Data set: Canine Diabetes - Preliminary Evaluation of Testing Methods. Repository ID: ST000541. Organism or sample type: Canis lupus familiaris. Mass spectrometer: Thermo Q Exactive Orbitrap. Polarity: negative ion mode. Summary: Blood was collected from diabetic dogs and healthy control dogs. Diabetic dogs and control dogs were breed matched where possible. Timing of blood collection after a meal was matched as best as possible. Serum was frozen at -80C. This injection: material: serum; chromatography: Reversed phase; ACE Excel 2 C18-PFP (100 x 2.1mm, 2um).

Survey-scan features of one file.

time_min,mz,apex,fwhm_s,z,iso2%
0.95,347.1093,2.3e5,2,1,-
0.95,280.1400,2.3e5,3,-,-
0.95,447.1753,9.4e4,2,-,-
0.95,237.0250,9.2e4,3,-,-
0.95,219.0145,2.0e5,3,1,-
0.95,79.9565,1.2e5,1,-,-
0.95,89.0752,1.2e5,3,-,-
0.95,285.1090,8.2e4,2,-,-
0.95,99.0085,3.5e5,3,-,-
0.95,263.0042,3.0e5,2,1,-
0.95,175.0247,2.4e5,3,-,-
0.95,327.1230,1.6e5,2,-,-
0.95,417.1180,1.0e5,2,-,-
0.96,355.1542,4.0e5,2,1,-
0.96,445.1497,3.4e5,2,1,4
0.96,120.0383,3.4e5,4,-,-
0.96,311.0619,3.1e5,2,1,-
0.96,111.0087,1.7e5,3,-,-
0.96,365.1200,1.3e5,2,1,-
0.96,468.0307,9.6e4,3,-,-
0.96,79.9566,1.6e5,2,-,-
0.96,192.0335,9.8e4,2,-,-
0.96,277.9952,9.5e4,3,-,-
0.97,347.1934,2.7e5,2,1,-
0.97,151.0070,2.2e5,3,-,-
0.97,282.0183,1.5e5,3,1,-
0.97,171.0774,1.2e5,3,-,-
0.97,305.0125,9.0e4,2,-,-
0.97,245.0414,8.7e4,2,-,-
0.97,185.0930,8.4e4,2,-,-
0.97,411.1980,7.2e4,4,-,-
0.97,284.0444,3.3e5,2,1,-
0.97,263.0884,2.4e5,3,1,-
0.97,88.9663,2.0e5,3,-,-
0.97,229.0827,1.8e5,2,-,-
0.97,292.0164,1.5e5,2,-,-
0.97,217.0827,1.5e5,3,-,-
0.97,174.0902,1.3e5,3,-,-
0.97,262.0364,1.3e5,3,-,-
0.97,389.1059,1.2e5,2,-,-
0.97,136.0073,1.2e5,2,-,-
0.97,161.0091,1.2e5,7,-,-
0.97,131.0825,9.2e4,3,-,-
0.97,289.0313,7.6e4,2,-,-
0.97,313.9978,7.3e4,2,-,-
0.97,195.0749,7.2e4,2,-,-
0.97,368.1490,7.2e4,1,-,-
0.97,285.0703,4.6e5,3,-,-
0.97,306.0266,3.8e5,2,1,-
0.97,369.1751,1.9e5,2,1,-
0.97,252.0077,1.1e5,2,-,-
0.97,347.0406,8.1e4,3,-,-
0.98,231.0516,3.8e5,3,-,-
0.98,102.0194,3.1e5,3,-,-
0.98,307.0535,1.8e5,2,-,-
0.98,303.0509,1.7e5,3,1,-
0.98,188.0022,1.6e5,2,-,-
0.98,124.0074,1.5e5,3,-,-
0.98,155.8742,1.5e5,1,-,-
0.98,233.0486,1.2e5,3,-,-
0.98,278.0627,1.1e5,2,-,-
0.98,157.8719,1.0e5,1,-,-
0.98,196.0285,3.6e5,2,1,-
0.98,100.9458,3.2e5,3,-,-
0.98,155.0020,1.8e5,2,-,-
0.99,188.0676,1.1e5,2,-,-
0.99,145.0618,7.4e4,3,-,-
0.99,280.1037,7.6e4,2,-,-
0.99,187.0224,2.0e5,3,-,-
0.99,100.9879,1.3e5,5,-,-
0.99,176.9935,9.4e4,4,-,-
0.99,217.0162,9.0e4,2,-,-
0.99,157.0117,8.8e4,5,-,-
1.00,231.0122,1.3e5,3,-,-
1.00,201.0881,8.8e4,2,-,-
1.00,180.8788,1.1e5,6,-,-
1.00,201.1356,5.9e5,2,1,-
1.00,283.1033,1.2e5,6,1,-
1.00,131.0462,9.5e4,2,-,-
1.00,318.9920,8.7e4,4,-,-
1.00,241.8235,7.5e4,2,-,-
1.01,201.0264,2.4e5,3,-,-
1.01,158.0206,1.9e5,2,-,-
1.01,185.8452,1.8e5,4,-,-
1.01,135.9709,1.3e5,3,-,-
1.01,256.9906,5.6e5,3,1,11
1.01,183.8482,2.4e5,4,-,-
1.01,178.8808,2.1e5,5,-,-
1.01,115.0148,1.9e5,3,-,-
1.01,291.0216,1.9e5,2,-,-
1.02,112.9372,1.4e5,3,-,-
1.02,169.9045,8.3e4,2,-,-
1.02,220.8140,1.5e5,4,-,-
1.02,218.8171,1.5e5,4,-,-
1.02,190.9284,2.5e5,6,-,-
1.02,190.0721,2.3e5,3,-,-
1.02,231.9412,1.1e5,3,-,-
1.03,156.9754,6.3e5,15,-,-
1.03,188.9129,1.9e5,12,-,-
1.03,298.9168,1.7e5,4,-,-
1.03,84.9903,1.5e5,11,-,-
1.05,187.1087,3.0e5,2,1,-
1.05,146.9386,1.7e5,6,-,-
1.05,198.9363,1.3e5,7,-,-
1.05,197.8079,3.6e5,4,-,-
1.05,195.8109,2.9e5,4,-,-
1.05,199.8050,1.7e5,4,-,-
1.06,128.0102,7.5e4,3,-,-
1.06,244.9915,8.2e4,3,-,-
1.07,154.0622,4.0e5,2,1,-
1.07,152.9960,2.0e5,2,-,-
1.07,172.9405,1.8e5,12,-,-
1.07,233.0108,7.1e4,2,-,-
1.07,218.9458,3.7e5,11,1,-
1.07,275.9814,1.3e5,2,-,-
1.07,264.9653,1.1e5,3,-,-
1.07,139.0513,1.1e5,2,-,-
1.07,286.0681,8.9e4,2,-,-
1.08,115.0037,3.9e5,2,-,-
1.08,164.9272,3.1e5,11,-,-
1.08,293.0812,1.9e5,3,1,-
1.08,154.9188,1.0e5,11,-,-
1.08,208.9170,8.0e4,10,-,-
1.08,159.0774,7.3e4,2,-,-
1.08,188.0928,5.2e5,2,1,-
1.08,126.0197,5.0e5,4,1,-
1.08,234.0255,1.7e5,2,-,-
1.08,97.0039,1.4e5,5,-,-
1.09,273.0746,4.9e5,3,1,33
1.09,247.0933,2.0e5,3,1,-
1.09,197.0221,1.7e5,3,-,-
1.09,178.0543,1.5e5,3,-,-
1.09,263.0519,1.2e5,2,1,-
1.09,166.9243,1.1e5,10,-,-
1.09,157.8718,1.0e5,6,-,-
1.09,213.0170,7.6e4,3,-,-
1.09,215.0155,4.1e5,2,-,-
1.09,180.9733,2.1e5,11,-,-
1.09,327.0932,2.0e5,3,1,-
1.09,83.0134,1.9e5,25,-,-
1.09,127.0400,1.2e5,3,-,-
1.09,240.9277,9.1e4,10,-,-
1.09,210.9721,9.1e4,4,-,-
1.09,314.0170,7.3e4,3,-,-
1.09,225.0441,3.7e5,2,1,-
1.09,114.0197,3.3e5,4,-,-
1.09,236.9686,2.6e5,3,-,-
1.09,237.0979,2.1e5,3,-,-
1.09,79.9564,1.5e5,1,-,-
1.09,217.0121,1.5e5,2,-,-
1.09,363.0966,1.4e5,2,1,-
1.09,82.9537,1.0e5,4,-,-
1.09,351.0563,8.9e4,3,-,-
1.09,228.0811,8.8e4,2,-,-
1.09,259.9862,8.4e4,4,1,-
1.09,74.0241,8.4e4,3,-,-
1.09,178.8829,8.1e4,2,-,-
1.09,118.9874,8.0e4,14,-,-
1.10,148.9545,3.4e5,5,-,-
1.10,204.9796,2.0e5,5,-,-
1.10,164.9474,1.8e5,12,-,-
1.10,125.9907,1.8e5,2,-,-
1.10,176.0563,1.5e5,3,-,-
1.10,251.9731,1.4e5,3,-,-
1.10,152.9785,1.4e5,10,-,-
1.10,192.9788,1.4e5,2,-,-
1.10,170.8709,1.3e5,2,-,-
1.10,270.0097,1.2e5,4,-,-
1.10,172.0616,1.1e5,3,-,-
1.10,158.8467,1.1e5,4,-,-
1.10,491.2664,1.1e5,2,1,-
1.10,226.9179,8.8e4,8,-,-
1.10,157.0254,8.8e4,2,-,-
1.10,182.9498,7.9e4,2,-,-
1.10,333.0750,7.6e4,3,-,-
1.10,262.0017,4.4e5,4,1,-
1.10,246.0294,4.3e5,4,1,-
1.10,146.9611,2.4e5,11,-,-
1.10,242.9434,1.9e5,8,-,-
1.10,88.9663,1.8e5,1,-,-
1.10,420.1932,1.7e5,2,1,-
1.10,89.0109,1.7e5,3,-,-
1.10,184.0590,1.6e5,3,-,-
1.10,222.0076,1.3e5,2,-,-
1.10,131.9986,1.1e5,3,-,-
1.10,132.0666,9.6e4,3,-,-
1.10,96.0088,9.5e4,4,-,-
1.10,349.1196,9.1e4,3,-,-
1.10,241.9443,8.0e4,2,-,-
1.10,243.1460,7.4e4,2,-,-
1.10,191.0197,4.7e5,3,1,-
1.10,118.0146,2.0e5,20,-,-
1.10,164.9837,8.9e4,3,-,-
1.11,203.1038,9.8e4,2,-,-
1.11,164.8360,5.3e5,4,-,-
1.11,114.0560,2.2e5,4,-,-
1.11,168.9812,1.2e5,2,-,-
1.11,189.0041,1.2e5,4,-,-
1.11,112.0039,8.0e4,9,-,-
1.11,357.1403,7.9e4,2,-,-
